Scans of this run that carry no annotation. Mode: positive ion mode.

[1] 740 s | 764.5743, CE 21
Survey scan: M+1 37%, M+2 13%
102.1276 / 100
764.5736 / 38

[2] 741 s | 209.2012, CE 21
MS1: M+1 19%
149.0233 / 6
167.0339 / 1
209.2010 / 100

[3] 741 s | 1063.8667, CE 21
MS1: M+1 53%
145.1408 / 3
164.9453 / 2
238.0966 / 2
301.1424 / 4
413.2662 / 100
414.2698 / 61
444.2295 / 3
502.5033 / 3
556.1425 / 3
941.6402 / 2
972.8895 / 3

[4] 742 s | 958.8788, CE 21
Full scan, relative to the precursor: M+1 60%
102.1279 / 2
132.0894 / 1
238.8909 / 1
958.8851 / 100

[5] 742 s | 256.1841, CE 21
88.0757 / 1
125.1072 / 1
194.0093 / 6
256.1841 / 100

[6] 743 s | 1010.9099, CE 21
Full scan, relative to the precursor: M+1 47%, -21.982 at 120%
295.9059 / 3
475.2001 / 4
530.9062 / 4
1010.9110 / 100

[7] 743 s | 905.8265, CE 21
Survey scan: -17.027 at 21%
102.8850 / 2
109.1013 / 3
163.1480 / 2
254.0566 / 3
265.2534 / 3
266.2560 / 3
355.0709 / 5
413.2686 / 3
516.0746 / 2
578.5192 / 3
580.5273 / 3
603.5342 / 7
604.5382 / 30
605.5406 / 75
606.5436 / 48
607.5488 / 3
634.5737 / 2
905.8354 / 100

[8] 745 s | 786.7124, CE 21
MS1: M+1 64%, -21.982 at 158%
85.9151 / 9
101.9955 / 10
111.0778 / 9
135.8666 / 10
184.0734 / 100
574.9914 / 9
786.7129 / 52

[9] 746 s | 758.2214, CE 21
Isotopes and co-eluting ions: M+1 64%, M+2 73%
80.9478 / 5
107.9670 / 3
149.0448 / 9
184.0735 / 7
221.0847 / 5
225.0431 / 5
243.8498 / 2
281.0502 / 12
295.1030 / 3
299.0620 / 32
341.0188 / 9
355.0702 / 10
359.0277 / 13
415.0365 / 13
429.0883 / 10
503.1067 / 10
694.8052 / 3
758.2214 / 100

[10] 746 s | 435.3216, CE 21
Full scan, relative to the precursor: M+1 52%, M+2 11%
67.9945 / 24
76.9430 / 29
95.1283 / 29
130.9310 / 27
210.8279 / 30
390.2620 / 30
435.3245 / 100

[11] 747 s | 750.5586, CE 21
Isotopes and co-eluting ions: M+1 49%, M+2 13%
88.1120 / 100
750.5576 / 53

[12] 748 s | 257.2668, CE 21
160.0594 / 1
179.2081 / 1
190.9434 / 1
195.0125 / 3
196.0055 / 2
213.1381 / 1
257.2668 / 100

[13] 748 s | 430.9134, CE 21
60.0808 / 9
64.9775 / 8
65.0240 / 3
133.0500 / 3
151.8920 / 3
158.9640 / 100
208.9539 / 3
235.0994 / 3
311.2937 / 3
396.2917 / 3
430.9142 / 15

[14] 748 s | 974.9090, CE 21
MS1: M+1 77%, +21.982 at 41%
102.1277 / 100
158.9636 / 3
183.0916 / 3
221.1825 / 3
222.9867 / 3
330.7690 / 3
355.2372 / 3
400.3974 / 4
935.8898 / 3
974.9078 / 60

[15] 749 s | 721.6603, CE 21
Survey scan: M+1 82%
79.9320 / 24
111.0639 / 22
115.9160 / 22
153.8162 / 21
158.9637 / 22
226.9249 / 27
254.7499 / 23
261.1508 / 22
370.8979 / 23
438.7952 / 21
446.6748 / 23
495.2650 / 23
551.3275 / 58
607.3894 / 65
614.7262 / 23
654.2277 / 36
663.4528 / 100
715.4534 / 24

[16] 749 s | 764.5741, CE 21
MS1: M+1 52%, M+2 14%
88.1120 / 3
102.1276 / 100
764.5742 / 37

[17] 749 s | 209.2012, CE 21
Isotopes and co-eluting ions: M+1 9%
149.0232 / 4
167.0341 / 1
209.2010 / 100

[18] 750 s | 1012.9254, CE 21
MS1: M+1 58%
202.0898 / 6
244.2889 / 5
391.2143 / 6
462.5502 / 6
486.5095 / 5
578.7845 / 5
1012.9264 / 100

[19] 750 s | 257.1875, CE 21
87.1049 / 1
103.9624 / 1
195.0133 / 3
196.0049 / 1
257.1875 / 100

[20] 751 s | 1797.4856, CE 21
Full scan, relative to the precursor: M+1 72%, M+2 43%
203.0854 / 95
221.0847 / 100
225.0428 / 77
239.0948 / 58
281.0517 / 40
294.7228 / 19
295.1021 / 21
299.0621 / 81
300.0620 / 19
321.8191 / 22
355.0698 / 69
356.0707 / 21
359.0281 / 30
415.0368 / 24
429.0879 / 48
430.0906 / 23
1603.9501 / 22
1797.4813 / 42

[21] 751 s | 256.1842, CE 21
88.0758 / 1
125.1073 / 1
194.0092 / 5
256.1840 / 100

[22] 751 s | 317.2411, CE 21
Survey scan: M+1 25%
102.1277 / 100
134.8885 / 8
230.0540 / 9
260.7588 / 7

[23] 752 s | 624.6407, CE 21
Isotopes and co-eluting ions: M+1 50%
88.1121 / 100
105.1265 / 6
195.0281 / 5
221.0846 / 10
230.2915 / 5
239.0937 / 8
281.2948 / 6
299.3067 / 9
326.0267 / 6
327.3379 / 6
377.4343 / 5
397.1175 / 6
457.6865 / 6
513.2578 / 8
537.5361 / 9
565.5646 / 18
620.7302 / 5
624.6368 / 56

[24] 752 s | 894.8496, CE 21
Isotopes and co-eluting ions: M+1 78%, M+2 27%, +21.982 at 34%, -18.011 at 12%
95.1120 / 1
102.1277 / 2
121.8875 / 1
186.8247 / 1
339.6524 / 1
367.3279 / 1
414.1731 / 1
423.8112 / 1
428.4328 / 1
479.1400 / 1
527.8943 / 1
558.2803 / 1
594.4092 / 1
894.8480 / 100

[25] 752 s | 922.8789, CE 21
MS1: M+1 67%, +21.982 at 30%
112.1192 / 3
117.0558 / 3
181.8458 / 3
216.2460 / 3
714.9228 / 3
922.8801 / 100

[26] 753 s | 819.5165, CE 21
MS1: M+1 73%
156.1746 / 100
286.9525 / 78
298.8279 / 70
340.1884 / 70
367.2098 / 77
615.6591 / 65

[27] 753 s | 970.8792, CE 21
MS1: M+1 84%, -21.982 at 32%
103.9571 / 2
113.9027 / 3
152.9665 / 2
241.7777 / 2
284.0016 / 2
304.8381 / 3
637.0745 / 2
745.3167 / 3
970.8793 / 100

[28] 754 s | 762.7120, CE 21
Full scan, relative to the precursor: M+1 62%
90.9658 / 17
96.0563 / 15
128.8867 / 17
158.9648 / 15
180.0967 / 14
184.0739 / 16
189.8660 / 16
194.9026 / 13
577.5187 / 38
735.3715 / 20
762.7122 / 100

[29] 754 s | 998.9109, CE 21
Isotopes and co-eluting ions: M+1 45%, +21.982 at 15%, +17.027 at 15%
150.8186 / 6
193.9100 / 7
202.0665 / 13
310.3445 / 6
375.3117 / 6
423.9218 / 6
443.1873 / 7
754.4268 / 7
821.7888 / 6
994.4897 / 6
998.9089 / 100

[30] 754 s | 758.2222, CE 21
149.0447 / 10
184.0732 / 8
204.9122 / 2
221.0840 / 9
225.0430 / 4
239.0950 / 3
272.2725 / 3
281.0515 / 12
299.0616 / 25
339.1515 / 2
341.0184 / 8
355.0695 / 12
359.0286 / 10
415.0369 / 13
429.0881 / 11
503.1062 / 10
758.2213 / 100

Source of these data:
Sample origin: Homo sapiens; human cytomegalovirus
Instrument: Thermo Orbitrap Exploris 240
Preparation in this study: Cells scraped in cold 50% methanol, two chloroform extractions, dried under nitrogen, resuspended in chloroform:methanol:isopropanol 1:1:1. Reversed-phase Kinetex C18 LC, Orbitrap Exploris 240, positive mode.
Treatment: HCMV infection with vehicle (water)
Material: cultured primary fibroblast cells
Method: positive mode, reversed phase C18
Time: 72 hours post infection
Strain: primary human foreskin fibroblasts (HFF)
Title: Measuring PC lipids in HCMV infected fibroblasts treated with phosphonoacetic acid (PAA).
